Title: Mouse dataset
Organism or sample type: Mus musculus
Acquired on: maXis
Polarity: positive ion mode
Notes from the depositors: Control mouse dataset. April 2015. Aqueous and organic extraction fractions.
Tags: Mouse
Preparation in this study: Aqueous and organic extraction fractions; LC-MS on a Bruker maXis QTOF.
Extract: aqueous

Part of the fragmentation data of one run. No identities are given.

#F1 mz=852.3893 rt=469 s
LARGE, 15-100% | 115.090, 120.081, 129.104, 136.073, 157.105, 159.088, 171.112, 183.150, 185.092, 185.125, 187.106, 187.148, 201.120, 217.129, 223.157, 237.125, 242.114, 311.169, 344.139, 355.195, 357.160, 384.234, 437.192, 438.192, 454.238, 593.275, 600.251, 747.344

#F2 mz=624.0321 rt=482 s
LARGE, 15-100% | 622.029
SMALL, 0-15% | 393.969, 415.973, 455.986, 475.994, 477.988, 540.004, 558.015, 624.034

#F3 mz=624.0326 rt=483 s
LARGE, 15-100% | 622.028
SMALL, 0-15% | 393.971, 413.976, 455.986, 475.991, 477.989, 540.005, 558.014, 624.032

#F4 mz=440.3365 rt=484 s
LARGE, 15-100% | 107.083, 144.099, 145.049, 149.130, 175.149, 219.208, 251.102, 261.217, 437.205, 440.336
SMALL, 0-15% | 95.088, 108.089, 109.100, 121.109, 147.117, 149.010, 151.145, 175.109, 184.075, 196.165, 233.153, 257.229, 295.359, 307.951, 321.961, 348.145, 392.025, 438.186

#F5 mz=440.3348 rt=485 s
LARGE, 15-100% | 107.084, 109.100, 121.107, 144.099, 145.048, 149.131, 227.178, 438.195, 440.334
SMALL, 0-15% | 147.077, 167.118, 179.175, 190.165, 191.183, 201.162, 211.080, 215.972, 256.974, 261.177, 265.031, 265.139, 304.093, 307.190, 337.796, 344.002, 363.985, 378.088, 381.054

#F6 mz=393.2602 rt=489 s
LARGE, 15-100% | 149.022, 229.927, 254.939, 257.178, 391.244, 393.261
SMALL, 0-15% | 107.087, 131.944, 136.940, 166.123, 184.076, 187.954, 190.080, 219.930, 224.081, 231.094, 235.139, 245.982, 255.031, 272.936, 280.975, 304.194, 308.989, 310.990, 314.943, 331.994, 343.228

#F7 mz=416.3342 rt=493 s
LARGE, 15-100% | 144.101, 145.052, 313.078, 351.906, 365.037, 416.334
SMALL, 0-15% | 103.036, 107.096, 130.047, 133.063, 133.097, 145.100, 146.044, 154.996, 180.096, 194.008, 211.943, 222.989, 255.152, 277.194, 282.167, 290.865, 297.048, 300.929, 325.014, 332.872, 383.119, 413.026

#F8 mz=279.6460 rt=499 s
LARGE, 15-100% | 104.107, 110.976, 124.999, 136.931, 162.947, 166.062, 180.958, 181.026, 184.072, 198.967, 240.098
SMALL, 0-15% | 97.967, 98.983, 112.991, 118.920, 130.024, 137.010, 139.028, 149.027, 151.039, 154.943, 163.952, 172.035, 192.954, 216.977, 217.995, 245.155, 246.048

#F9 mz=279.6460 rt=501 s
LARGE, 15-100% | 104.108, 110.974, 112.994, 118.920, 124.998, 136.931, 162.946, 166.063, 180.956, 181.026, 181.961, 184.072, 198.969, 210.969, 240.098
SMALL, 0-15% | 97.970, 119.020, 135.923, 147.040, 154.941, 163.953, 168.045, 171.027, 185.068, 192.954, 239.093, 240.036, 246.047

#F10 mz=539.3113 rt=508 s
LARGE, 15-100% | 104.107, 146.980, 337.272, 483.245
SMALL, 0-15% | 163.015, 184.072, 240.097, 280.151, 319.196, 337.203, 338.279, 359.251, 439.217, 455.181, 473.192, 474.202, 484.246, 502.259, 502.327, 503.332, 509.778, 539.315

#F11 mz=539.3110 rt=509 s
LARGE, 15-100% | 104.107, 146.980, 337.273, 483.245
SMALL, 0-15% | 109.102, 123.116, 176.991, 184.072, 240.101, 246.045, 260.916, 264.296, 337.199, 359.255, 386.047, 437.197, 439.217, 473.198, 474.195, 484.250, 484.308, 499.199, 502.266, 502.328, 503.197, 503.353, 520.336, 537.308

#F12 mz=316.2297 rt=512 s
LARGE, 15-100% | 136.929, 181.025, 184.071, 212.236, 213.237, 236.239, 240.101, 258.002, 268.286, 270.222, 299.201, 312.032, 316.227
SMALL, 0-15% | 95.090, 106.034, 109.097, 111.896, 137.043, 143.096, 174.917, 179.045, 213.188, 214.244, 224.233, 226.941, 258.955, 262.994, 273.134
